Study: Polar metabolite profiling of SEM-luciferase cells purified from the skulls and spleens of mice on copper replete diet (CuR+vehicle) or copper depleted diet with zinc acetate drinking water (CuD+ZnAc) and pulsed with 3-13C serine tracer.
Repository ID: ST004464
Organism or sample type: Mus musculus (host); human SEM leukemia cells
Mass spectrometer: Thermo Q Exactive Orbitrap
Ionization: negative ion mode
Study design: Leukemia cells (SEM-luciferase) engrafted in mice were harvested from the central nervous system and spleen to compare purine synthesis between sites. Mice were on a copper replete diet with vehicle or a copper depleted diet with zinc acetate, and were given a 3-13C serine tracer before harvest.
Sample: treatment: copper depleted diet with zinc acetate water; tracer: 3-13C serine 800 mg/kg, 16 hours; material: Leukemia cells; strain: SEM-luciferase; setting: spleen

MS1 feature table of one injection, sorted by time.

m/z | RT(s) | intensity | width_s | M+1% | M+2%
451.074 | 695 | 1.3e5 | 23 | - | -
407.029 | 695 | 1.2e5 | 9 | - | -
570.999 | 695 | 1.2e5 | 14 | - | -
390.038 | 696 | 8.3e5 | 27 | - | -
168.031 | 696 | 1.5e5 | 23 | - | -
164.990 | 696 | 1.1e5 | 15 | - | -
240.052 | 696 | 1.0e5 | 9 | - | -
118.942 | 697 | 1.1e6 | 22 | - | -
216.910 | 697 | 5.6e5 | 29 | - | -
138.971 | 697 | 4.2e5 | 11 | - | -
194.928 | 697 | 2.9e5 | 14 | - | -
294.180 | 697 | 2.6e5 | 25 | - | -
186.005 | 699 | 2.9e6 | 19 | - | -
272.042 | 699 | 8.4e5 | 15 | - | -
98.956 | 699 | 4.2e5 | 33 | - | -
492.933 | 699 | 3.5e5 | 11 | - | -
170.994 | 699 | 3.4e5 | 15 | - | -
435.079 | 699 | 2.2e5 | 27 | - | -
150.020 | 699 | 1.6e5 | 20 | - | -
227.022 | 699 | 1.5e5 | 25 | - | -
400.034 | 699 | 1.5e5 | 12 | - | -
272.993 | 699 | 1.4e5 | 8 | - | -
365.054 | 699 | 1.4e5 | 21 | - | -
106.992 | 699 | 1.3e5 | 15 | - | -
87.045 | 699 | 1.3e5 | 13 | - | -
398.968 | 699 | 1.2e5 | 11 | - | -
116.007 | 699 | 1.2e5 | 21 | - | -
142.015 | 700 | 1.2e6 | 16 | - | -
91.022 | 700 | 3.3e5 | 34 | - | -
291.009 | 700 | 2.2e5 | 57 | - | -
146.018 | 700 | 1.7e5 | 22 | - | -
394.993 | 700 | 1.7e5 | 19 | - | -
101.061 | 700 | 1.6e5 | 23 | - | -
323.063 | 700 | 1.6e5 | 21 | - | -
401.055 | 700 | 1.4e5 | 9 | - | -
277.145 | 700 | 1.4e5 | 19 | - | -
135.045 | 700 | 1.3e5 | 16 | - | -
241.218 | 700 | 1.1e5 | 14 | - | -
440.087 | 700 | 1.1e5 | 11 | - | -
319.990 | 701 | 3.1e5 | 13 | - | -
416.029 | 701 | 2.3e5 | 9 | - | -
261.026 | 701 | 2.0e5 | 14 | - | -
229.036 | 701 | 1.7e5 | 34 | - | -
175.997 | 701 | 1.5e5 | 12 | - | -
139.999 | 701 | 1.2e5 | 11 | - | -
264.997 | 701 | 1.2e5 | 8 | - | -
193.015 | 701 | 9.6e4 | 12 | - | -
365.037 | 702 | 1.3e6 | 16 | - | -
98.967 | 702 | 7.3e5 | 28 | - | -
331.032 | 702 | 4.1e5 | 19 | - | -
175.018 | 702 | 3.6e5 | 28 | - | -
187.008 | 702 | 2.5e5 | 15 | - | -
112.041 | 702 | 2.1e5 | 12 | - | -
139.023 | 702 | 1.7e5 | 9 | - | -
173.082 | 702 | 1.7e5 | 25 | - | -
185.082 | 702 | 1.5e5 | 22 | - | -
175.062 | 702 | 1.5e5 | 20 | - | -
150.002 | 702 | 1.5e5 | 12 | - | -
297.244 | 702 | 1.4e5 | 16 | - | -
243.015 | 702 | 1.4e5 | 13 | - | -
171.988 | 702 | 1.3e5 | 20 | - | -
135.051 | 702 | 1.2e5 | 5 | - | -
82.996 | 702 | 1.1e5 | 12 | - | -
216.920 | 702 | 9.7e4 | 9 | - | -
87.009 | 703 | 1.3e6 | 37 | - | -
297.884 | 703 | 3.9e5 | 26 | - | -
88.041 | 703 | 2.0e5 | 16 | - | -
380.987 | 703 | 1.9e5 | 30 | - | -
181.026 | 703 | 1.9e5 | 23 | - | -
241.000 | 703 | 1.6e5 | 13 | - | -
174.963 | 703 | 1.5e5 | 18 | - | -
431.015 | 703 | 1.5e5 | 9 | - | -
219.052 | 704 | 1.8e5 | 22 | - | -
179.035 | 704 | 1.8e5 | 48 | - | -
158.935 | 704 | 1.6e5 | 7 | - | -
177.020 | 704 | 1.1e5 | 12 | - | -
155.012 | 706 | 1.7e5 | 14 | - | -
93.035 | 706 | 1.6e5 | 12 | - | -
249.062 | 706 | 1.4e5 | 9 | - | -
337.042 | 707 | 3.3e5 | 20 | - | -
433.064 | 707 | 2.0e5 | 32 | - | -
130.051 | 707 | 1.4e5 | 8 | - | -
167.994 | 707 | 1.3e5 | 9 | - | -
158.010 | 708 | 3.0e5 | 29 | - | -
200.009 | 708 | 1.5e5 | 18 | - | -
396.972 | 709 | 4.4e5 | 41 | - | -
251.962 | 709 | 4.2e5 | 12 | - | -
101.036 | 709 | 2.7e5 | 28 | - | -
442.018 | 709 | 2.6e5 | 14 | - | -
291.037 | 709 | 2.0e5 | 21 | - | -
366.041 | 709 | 2.0e5 | 15 | - | -
195.030 | 709 | 1.9e5 | 22 | - | -
206.163 | 709 | 1.2e5 | 18 | - | -
85.005 | 710 | 4.9e5 | 7 | - | -
300.037 | 710 | 3.3e5 | 25 | - | -
351.058 | 710 | 2.4e5 | 14 | - | -
124.023 | 710 | 1.6e5 | 14 | - | -
505.066 | 710 | 1.5e5 | 20 | - | -
112.004 | 710 | 1.4e5 | 33 | - | -
243.051 | 710 | 1.3e5 | 15 | - | -
171.067 | 710 | 1.2e5 | 30 | - | -
368.057 | 710 | 1.2e5 | 6 | - | -
118.952 | 710 | 1.2e5 | 5 | - | -
504.931 | 711 | 6.3e5 | 19 | - | -
482.963 | 711 | 6.2e5 | 12 | - | -
156.013 | 711 | 2.2e5 | 15 | - | -
247.047 | 711 | 2.0e5 | 6 | - | -
207.015 | 713 | 1.2e6 | 11 | - | -
318.048 | 713 | 6.0e5 | 21 | - | -
182.994 | 713 | 3.4e5 | 19 | - | -
294.994 | 713 | 3.3e5 | 14 | - | -
203.057 | 713 | 1.8e5 | 36 | - | -
197.975 | 714 | 2.9e6 | 16 | - | -
215.020 | 714 | 2.6e5 | 9 | - | -
153.990 | 715 | 2.0e6 | 13 | - | -
359.027 | 715 | 1.8e6 | 14 | 28 | -
321.047 | 715 | 7.5e5 | 18 | - | -
277.057 | 715 | 6.9e5 | 18 | - | -
164.036 | 715 | 2.8e5 | 5 | - | -
119.035 | 715 | 1.9e5 | 22 | - | -
474.898 | 716 | 4.8e5 | 16 | - | -
124.004 | 717 | 4.4e5 | 12 | - | -
154.981 | 717 | 3.3e5 | 25 | - | -
201.987 | 717 | 3.2e5 | 20 | - | -
197.950 | 717 | 2.9e5 | 5 | - | -
135.987 | 718 | 2.5e6 | 21 | - | -
421.064 | 718 | 1.2e6 | 16 | - | -
106.993 | 718 | 7.8e5 | 15 | - | -
161.036 | 718 | 4.0e5 | 12 | - | -
123.987 | 718 | 3.8e5 | 14 | - | -
185.969 | 718 | 3.3e5 | 13 | - | -
154.997 | 720 | 2.5e6 | 16 | - | -
98.490 | 720 | 2.4e6 | 16 | - | -
226.019 | 720 | 1.7e6 | 262 | - | -
167.989 | 720 | 6.8e5 | 19 | - | -
154.985 | 720 | 4.6e5 | 12 | - | -
392.049 | 720 | 4.5e5 | 25 | - | -
125.007 | 721 | 2.0e6 | 19 | - | -
126.986 | 721 | 1.1e6 | 19 | - | -
164.018 | 721 | 5.7e5 | 14 | - | -
170.010 | 721 | 5.6e5 | 26 | - | -
98.991 | 721 | 5.2e5 | 12 | - | -
95.014 | 721 | 4.2e5 | 22 | - | -
235.943 | 721 | 3.2e5 | 6 | - | -
108.004 | 722 | 2.8e6 | 19 | 8 | -
219.969 | 722 | 2.2e6 | 21 | - | -
197.912 | 722 | 1.5e6 | 18 | - | -
107.996 | 722 | 9.7e5 | 20 | - | -
418.964 | 722 | 9.3e5 | 11 | - | -
201.041 | 722 | 9.0e5 | 11 | - | -
344.978 | 722 | 5.0e5 | 14 | - | -
297.083 | 722 | 3.9e5 | 12 | - | -
96.004 | 722 | 3.9e5 | 20 | - | -
171.988 | 722 | 2.9e5 | 8 | - | -
135.971 | 722 | 2.2e5 | 12 | - | -
247.010 | 723 | 1.2e6 | 14 | - | -
155.976 | 723 | 7.3e5 | 12 | - | -
453.090 | 723 | 6.7e5 | 97 | - | -
187.025 | 723 | 4.6e5 | 43 | - | -
92.998 | 723 | 4.0e5 | 14 | - | -
201.982 | 723 | 2.6e5 | 23 | - | -
107.992 | 724 | 2.4e6 | 18 | - | -
154.048 | 724 | 7.2e5 | 11 | - | -
156.004 | 724 | 4.4e5 | 11 | - | -
91.717 | 724 | 4.1e5 | 20 | - | -
219.052 | 724 | 2.6e5 | 30 | - | -
154.994 | 725 | 1.4e6 | 15 | - | -
123.995 | 725 | 4.9e5 | 13 | - | -
124.987 | 725 | 4.7e5 | 21 | - | -
317.937 | 725 | 4.5e5 | 18 | - | -
410.048 | 725 | 4.1e5 | 15 | - | -
263.041 | 725 | 2.9e5 | 16 | - | -
291.036 | 725 | 2.8e5 | 12 | - | -
153.992 | 727 | 2.0e6 | 9 | - | -
408.048 | 727 | 7.4e5 | 15 | - | -
82.996 | 727 | 5.4e5 | 16 | - | -
236.998 | 727 | 4.1e5 | 37 | - | -
461.904 | 727 | 2.7e5 | 39 | - | -
107.026 | 727 | 2.3e5 | 20 | - | -
373.023 | 729 | 4.2e5 | 4 | - | -
110.000 | 729 | 1.7e5 | 9 | - | -
460.902 | 730 | 1.6e6 | 34 | - | -
357.028 | 730 | 8.3e5 | 13 | - | -
166.054 | 730 | 3.7e5 | 9 | - | -
141.020 | 730 | 3.6e5 | 66 | - | -
356.032 | 730 | 2.9e5 | 12 | - | -
251.470 | 730 | 2.2e5 | 14 | - | -
185.009 | 730 | 2.2e5 | 20 | - | -
337.042 | 731 | 6.9e5 | 18 | - | -
396.972 | 731 | 3.6e5 | 25 | - | -
474.898 | 731 | 3.4e5 | 9 | - | -
380.053 | 731 | 3.0e5 | 9 | - | -
83.014 | 733 | 8.9e5 | 20 | - | -
381.049 | 733 | 8.7e5 | 14 | - | -
170.995 | 733 | 3.0e5 | 9 | - | -
144.031 | 733 | 2.7e5 | 8 | - | -
427.056 | 733 | 2.0e5 | 9 | - | -
354.961 | 733 | 2.0e5 | 9 | - | -
327.181 | 733 | 1.6e5 | 35 | - | -
142.015 | 733 | 1.4e5 | 31 | - | -
197.972 | 734 | 5.2e5 | 6 | - | -
73.030 | 734 | 4.6e5 | 18 | - | -
334.051 | 734 | 2.0e5 | 5 | - | -
286.920 | 735 | 1.4e6 | 176 | - | -
112.988 | 735 | 9.4e5 | 12 | - | -
259.046 | 735 | 6.4e5 | 40 | - | -
112.012 | 735 | 4.4e5 | 28 | - | -
143.035 | 735 | 1.6e5 | 25 | - | -
87.009 | 736 | 1.4e6 | 106 | - | -
319.032 | 736 | 1.2e6 | 18 | 19 | -
363.039 | 736 | 3.8e5 | 22 | - | -
287.042 | 736 | 2.6e5 | 16 | - | -
171.067 | 736 | 2.3e5 | 11 | - | -
249.062 | 736 | 2.2e5 | 13 | - | -
207.051 | 736 | 2.0e5 | 14 | - | -
260.993 | 736 | 1.8e5 | 38 | - | -
241.036 | 736 | 1.6e5 | 18 | - | -
158.010 | 736 | 1.4e5 | 42 | - | -
193.036 | 736 | 1.3e5 | 23 | - | -
293.052 | 736 | 1.3e5 | 16 | - | -
523.076 | 736 | 1.3e5 | 21 | - | -
177.020 | 736 | 1.2e5 | 43 | - | -
139.052 | 736 | 1.0e5 | 13 | - | -
349.043 | 737 | 1.2e6 | 20 | - | -
461.059 | 737 | 6.6e5 | 15 | - | -
288.918 | 737 | 6.4e5 | 161 | - | -
257.031 | 737 | 5.5e5 | 16 | - | -
267.073 | 737 | 4.5e5 | 14 | - | -
251.042 | 737 | 2.1e5 | 13 | - | -
351.058 | 737 | 2.0e5 | 22 | - | -
153.947 | 737 | 1.9e5 | 11 | - | -
150.002 | 737 | 1.2e5 | 32 | - | -
167.035 | 737 | 1.1e5 | 101 | - | -
339.058 | 738 | 1.9e6 | 15 | 10 | -
380.987 | 738 | 2.0e5 | 27 | - | -
287.924 | 738 | 1.6e5 | 9 | - | -
261.062 | 738 | 1.6e5 | 53 | - | -
155.035 | 738 | 1.6e5 | 25 | - | -
225.041 | 738 | 1.5e5 | 99 | - | -
144.976 | 738 | 1.0e5 | 12 | - | -
390.983 | 740 | 1.8e5 | 14 | - | -
229.036 | 740 | 1.6e5 | 73 | - | -
372.023 | 740 | 1.4e5 | 11 | - | -
229.987 | 740 | 1.4e5 | 33 | - | -
300.037 | 740 | 1.4e5 | 19 | - | -
427.941 | 740 | 1.3e5 | 38 | - | -
130.015 | 740 | 1.2e5 | 40 | - | -
169.008 | 740 | 1.1e5 | 27 | - | -
247.036 | 741 | 1.1e5 | 16 | - | -
449.059 | 742 | 3.8e5 | 26 | - | -
97.030 | 742 | 2.3e5 | 31 | - | -
231.051 | 742 | 2.0e5 | 16 | - | -
428.934 | 742 | 1.1e5 | 38 | - | -
139.999 | 742 | 8.6e4 | 8 | - | -
112.988 | 743 | 1.1e6 | 12 | - | -
96.978 | 743 | 4.7e5 | 95 | - | -
175.017 | 743 | 2.8e5 | 27 | - | -
130.999 | 743 | 2.7e5 | 22 | - | -
175.033 | 743 | 2.2e5 | 12 | - | -
163.077 | 743 | 1.4e5 | 28 | - | -
185.046 | 743 | 1.3e5 | 88 | - | -
123.057 | 743 | 1.2e5 | 11 | - | -
151.982 | 743 | 1.0e5 | 13 | - | -
285.208 | 743 | 9.6e4 | 8 | - | -
148.994 | 743 | 9.6e4 | 19 | - | -
137.044 | 743 | 9.2e4 | 11 | - | -
341.110 | 743 | 9.2e4 | 8 | - | -
131.072 | 743 | 8.5e4 | 12 | - | -
322.981 | 743 | 7.3e4 | 12 | - | -
229.977 | 744 | 1.6e6 | 86 | - | -
383.048 | 744 | 5.1e5 | 26 | - | -
315.037 | 744 | 2.2e5 | 28 | - | -
288.951 | 744 | 1.1e5 | 8 | - | -
217.072 | 744 | 8.8e4 | 9 | - | -
228.994 | 744 | 8.8e4 | 5 | - | -
276.037 | 744 | 8.3e4 | 6 | - | -
217.036 | 745 | 3.4e5 | 114 | - | -
516.966 | 745 | 1.7e5 | 22 | - | -
213.041 | 745 | 1.4e5 | 52 | - | -
394.993 | 745 | 1.4e5 | 118 | - | -
407.029 | 745 | 1.2e5 | 6 | - | -
160.026 | 745 | 8.0e4 | 22 | - | -
198.000 | 747 | 2.3e5 | 7 | - | -
146.025 | 747 | 8.2e4 | 9 | - | -
189.077 | 748 | 1.0e5 | 11 | - | -
219.987 | 748 | 9.9e4 | 21 | - | -
307.031 | 748 | 6.3e4 | 8 | - | -
165.031 | 748 | 6.3e4 | 11 | - | -
392.049 | 749 | 6.8e5 | 32 | - | -
249.026 | 749 | 1.6e5 | 20 | - | -
391.053 | 749 | 7.6e4 | 8 | - | -
239.141 | 749 | 6.9e4 | 9 | - | -
337.332 | 750 | 1.5e5 | 38 | - | -
322.005 | 750 | 1.1e5 | 11 | - | -
423.079 | 750 | 8.9e4 | 7 | - | -
269.249 | 751 | 8.6e4 | 8 | - | -
72.009 | 751 | 6.0e4 | 9 | - | -
154.999 | 752 | 1.8e6 | 128 | - | -
169.015 | 752 | 7.6e5 | 40 | - | -
341.074 | 752 | 4.6e5 | 19 | - | -
195.030 | 752 | 1.6e5 | 118 | - | -
116.979 | 752 | 1.6e5 | 19 | - | -
223.025 | 752 | 1.0e5 | 95 | - | -
281.016 | 752 | 8.0e4 | 15 | - | -
293.016 | 754 | 3.5e5 | 22 | - | -
308.982 | 754 | 2.5e5 | 61 | - | -
256.956 | 754 | 2.0e5 | 15 | - | -
134.994 | 754 | 1.5e5 | 18 | - | -
192.031 | 754 | 1.1e5 | 11 | - | -
512.956 | 754 | 9.5e4 | 7 | - | -
152.012 | 754 | 8.9e4 | 11 | - | -
118.051 | 754 | 8.9e4 | 7 | - | -
407.085 | 754 | 7.4e4 | 9 | - | -
128.983 | 754 | 6.3e4 | 6 | - | -
172.026 | 755 | 3.1e6 | 32 | 6 | -
125.025 | 755 | 2.0e6 | 32 | - | -
199.008 | 755 | 1.2e6 | 71 | 16 | -
315.996 | 755 | 5.3e5 | 14 | - | -
158.994 | 755 | 1.9e5 | 19 | - | -
390.034 | 755 | 1.4e5 | 46 | - | -
428.059 | 755 | 1.3e5 | 25 | - | -
297.084 | 755 | 8.4e4 | 16 | - | -
139.999 | 755 | 7.2e4 | 14 | - | -
111.028 | 755 | 6.9e4 | 11 | - | -
163.040 | 755 | 6.3e4 | 9 | - | -
261.026 | 756 | 4.8e5 | 25 | - | -
426.059 | 756 | 2.9e5 | 19 | - | -
138.965 | 756 | 2.0e5 | 19 | - | -
146.994 | 756 | 1.7e5 | 21 | - | -
312.037 | 756 | 1.3e5 | 21 | - | -
201.114 | 756 | 1.2e5 | 34 | - | -
398.019 | 756 | 1.1e5 | 11 | - | -
141.031 | 756 | 9.2e4 | 25 | - | -
296.889 | 756 | 6.5e4 | 11 | - | -
142.028 | 757 | 2.1e5 | 20 | - | -
94.984 | 757 | 1.5e5 | 16 | - | -
116.987 | 757 | 1.3e5 | 15 | - | -
415.028 | 757 | 1.0e5 | 14 | - | -
199.062 | 757 | 8.2e4 | 12 | - | -
427.055 | 758 | 9.4e5 | 19 | - | -
356.027 | 758 | 1.2e5 | 22 | - | -
118.009 | 758 | 9.2e4 | 16 | - | -
178.958 | 758 | 8.2e4 | 12 | - | -
170.018 | 758 | 6.7e4 | 6 | - | -
115.999 | 759 | 2.0e5 | 19 | - | -
235.046 | 759 | 1.2e5 | 42 | - | -
183.030 | 759 | 9.7e4 | 19 | - | -
323.063 | 761 | 4.8e5 | 14 | - | -
236.933 | 761 | 1.2e5 | 18 | - | -
490.876 | 761 | 1.1e5 | 28 | - | -
127.999 | 761 | 1.0e5 | 12 | - | -
353.037 | 761 | 9.9e4 | 14 | - | -
341.110 | 761 | 9.5e4 | 14 | - | -
293.140 | 761 | 8.3e4 | 19 | - | -
150.056 | 761 | 7.2e4 | 12 | - | -
95.986 | 761 | 7.0e4 | 16 | - | -
337.042 | 762 | 1.6e6 | 15 | 14 | 5
381.032 | 762 | 1.4e5 | 14 | - | -
96.970 | 763 | 2.7e6 | 8 | - | -
117.020 | 763 | 1.7e6 | 29 | - | -
321.047 | 763 | 4.7e5 | 18 | - | -
515.090 | 763 | 1.8e5 | 25 | - | -
171.030 | 763 | 1.7e5 | 149 | - | -
139.976 | 763 | 1.0e5 | 20 | - | -
229.000 | 763 | 9.3e4 | 15 | - | -
121.041 | 763 | 7.6e4 | 12 | - | -
361.043 | 764 | 5.1e5 | 18 | - | -
189.041 | 764 | 3.3e5 | 81 | - | -
318.892 | 764 | 9.5e4 | 18 | - | -
375.039 | 764 | 6.8e4 | 5 | - | -
229.959 | 765 | 3.1e6 | 25 | 8 | 8
127.004 | 765 | 2.6e6 | 16 | - | -
185.969 | 765 | 4.4e5 | 28 | - | -
387.059 | 765 | 2.4e5 | 14 | - | -
138.968 | 765 | 2.1e5 | 21 | - | -
146.025 | 765 | 1.1e5 | 52 | - | -
220.147 | 765 | 8.1e4 | 7 | - | -
243.180 | 765 | 7.5e4 | 16 | - | -
349.043 | 767 | 7.5e5 | 25 | - | -
125.900 | 767 | 2.6e5 | 27 | - | -
175.033 | 767 | 2.3e5 | 20 | - | -
206.164 | 767 | 8.7e4 | 6 | - | -
154.964 | 767 | 8.6e4 | 16 | - | -
239.141 | 767 | 8.5e4 | 8 | - | -
157.062 | 767 | 8.0e4 | 11 | - | -
271.010 | 767 | 7.9e4 | 15 | - | -
197.912 | 768 | 1.2e5 | 36 | - | -
276.037 | 768 | 1.1e5 | 55 | - | -
205.036 | 768 | 1.1e5 | 25 | - | -
211.025 | 768 | 9.6e4 | 36 | - | -
497.079 | 768 | 9.2e4 | 7 | - | -
193.015 | 768 | 9.0e4 | 13 | - | -
219.176 | 768 | 7.8e4 | 18 | - | -
207.024 | 768 | 6.7e4 | 14 | - | -
426.939 | 769 | 7.0e5 | 47 | - | -
451.075 | 769 | 3.3e5 | 35 | - | -
327.858 | 769 | 1.6e5 | 22 | - | -
579.029 | 769 | 9.2e4 | 8 | - | -
141.997 | 769 | 9.0e4 | 26 | - | -
294.994 | 769 | 8.3e4 | 14 | - | -
